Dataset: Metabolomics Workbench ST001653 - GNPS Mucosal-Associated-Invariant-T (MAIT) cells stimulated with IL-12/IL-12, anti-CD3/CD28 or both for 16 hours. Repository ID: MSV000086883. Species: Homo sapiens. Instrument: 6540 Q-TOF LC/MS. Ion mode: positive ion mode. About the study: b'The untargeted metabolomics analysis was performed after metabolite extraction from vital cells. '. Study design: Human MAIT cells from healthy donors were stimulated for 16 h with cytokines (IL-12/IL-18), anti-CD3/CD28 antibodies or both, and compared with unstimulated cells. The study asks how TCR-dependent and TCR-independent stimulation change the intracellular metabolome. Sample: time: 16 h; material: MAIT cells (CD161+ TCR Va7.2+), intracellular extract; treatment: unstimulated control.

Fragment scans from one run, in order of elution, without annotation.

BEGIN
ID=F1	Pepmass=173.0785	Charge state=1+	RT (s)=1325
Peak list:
86.0961  540
92.9012  626
92.9449  34
146.0861  999
146.1148  110
152.0399  201
160.0960  256
166.0550  252
END

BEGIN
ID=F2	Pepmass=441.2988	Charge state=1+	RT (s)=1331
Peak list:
72.0879  45
90.9768  141
90.9969  22
99.0422  102
100.9138  60
101.0594  174
111.1173  160
200.8645  167
289.2874  103
304.3065  34
306.7866  34
315.1542  200
315.2025  22
323.2234  317
325.0811  31
359.2127  114
359.3101  296
411.2796  96
441.2973  999
END

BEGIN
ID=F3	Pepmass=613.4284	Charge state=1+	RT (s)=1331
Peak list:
80.9468  39
83.0856  35
103.0384  20
127.0764  22
147.1144  26
151.1468  25
177.1093  23
203.1791  57
226.9503  29
227.1754  33
270.9967  31
272.9453  41
274.9403  46
277.2092  23
283.0481  22
284.2730  18
289.1382  21
324.8876  24
327.2006  17
356.0667  29
411.8394  15
469.3245  23
528.3311  23
540.4130  56
547.4223  36
577.4177  22
586.0346  24
613.4283  999
END

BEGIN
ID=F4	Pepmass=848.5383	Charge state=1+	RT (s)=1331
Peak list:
315.2241  47
442.8676  31
491.3286  31
493.1200  40
558.8485  44
641.6151  30
645.1708  39
668.8195  56
721.4743  138
778.4257  32
780.5493  999
781.5514  431
782.5568  117
788.4658  39
803.6755  66
828.8856  41
848.5416  251
END

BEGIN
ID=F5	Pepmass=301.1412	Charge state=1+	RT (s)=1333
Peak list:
74.0607  999
91.8742  216
133.0854  407
147.1135  549
167.9943  668
END

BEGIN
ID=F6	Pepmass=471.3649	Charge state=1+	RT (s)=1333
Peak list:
64.9762  8
101.0623  25
104.0033  14
109.0991  9
133.0842  22
145.1210  43
200.9498  31
207.1036  24
219.0880  25
248.1321  60
255.2666  16
255.8713  14
300.9510  12
323.1615  17
390.1907  37
391.1453  13
431.3836  13
440.3239  12
442.3423  23
445.2950  21
468.0883  8
471.3654  999
END

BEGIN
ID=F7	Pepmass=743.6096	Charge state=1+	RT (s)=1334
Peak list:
147.1173  90
169.0430  106
226.9525  62
252.8710  124
265.9656  117
323.2923  192
406.9502  96
439.2318  72
453.3259  63
474.7957  80
493.1196  102
510.2983  81
513.0331  89
519.0836  69
616.4731  77
620.2468  54
632.2195  72
673.4533  53
678.4785  74
684.3839  104
696.0159  71
699.4345  137
701.0977  139
705.5914  79
716.9459  68
727.9438  113
728.1631  83
743.6066  999
END

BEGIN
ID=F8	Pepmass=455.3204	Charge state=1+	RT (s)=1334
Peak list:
81.0673  200
97.0650  92
105.0974  55
105.1083  35
227.1978  110
235.2098  34
241.1018  115
244.7931  122
250.8810  57
257.0960  79
276.9586  30
301.2089  54
306.2746  73
319.7877  282
320.0593  33
327.1674  38
328.2261  201
334.7938  40
337.2689  47
381.2935  62
399.1736  45
403.4247  45
414.2650  108
415.4419  45
421.2343  101
438.0999  27
455.3215  999
END

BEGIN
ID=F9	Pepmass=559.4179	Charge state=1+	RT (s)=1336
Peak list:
80.0229  25
81.0291  18
90.9743  18
127.0761  18
164.1363  8
218.9205  25
219.9208  20
221.9363  22
245.1228  17
262.9221  15
277.9166  17
288.9212  94
331.1792  12
343.2142  9
353.2742  15
356.9062  20
361.3013  11
375.1730  9
406.0430  14
426.8544  13
445.2516  9
475.1756  9
477.1801  9
493.3464  13
527.3761  22
538.6641  17
559.4158  999
END

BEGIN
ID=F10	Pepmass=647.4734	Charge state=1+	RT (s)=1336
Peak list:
88.8620  15
97.1008  34
117.0902  50
123.0758  20
172.1767  38
233.9382  40
239.2353  19
279.1535  14
282.0059  12
288.9239  27
299.2327  15
308.8893  23
365.2820  13
373.2717  20
421.2924  33
446.8011  33
449.3323  19
462.3730  26
475.3345  17
476.3733  24
511.7320  14
519.0499  28
519.3907  20
533.5187  13
563.3664  23
604.0641  48
647.4722  999
END

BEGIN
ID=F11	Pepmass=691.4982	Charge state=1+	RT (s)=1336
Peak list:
60.0816  20
103.0739  25
184.0721  15
226.9501  45
288.9181  13
313.1965  16
352.8942  48
354.8914  26
405.0473  12
417.2758  30
423.1991  13
430.8279  14
430.9114  26
440.2144  13
442.8563  23
461.8169  14
465.2955  21
487.3253  12
487.7783  38
492.1105  15
510.8510  13
521.5334  14
537.4364  19
639.6856  16
647.4792  23
675.5596  27
691.4971  999
END

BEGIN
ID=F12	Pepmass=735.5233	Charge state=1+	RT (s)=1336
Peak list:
68.0843  20
74.0590  26
74.0946  41
179.1795  55
186.0752  46
191.0991  40
239.2435  19
249.2593  19
267.2668  28
355.2582  19
366.1966  28
378.2359  33
408.2515  32
436.2447  29
438.3278  23
462.2510  24
463.9054  19
493.4060  35
534.3460  28
535.3427  20
563.3346  25
579.3539  37
657.6547  19
669.4089  24
676.1088  56
688.7410  30
715.7736  41
735.5214  999
END
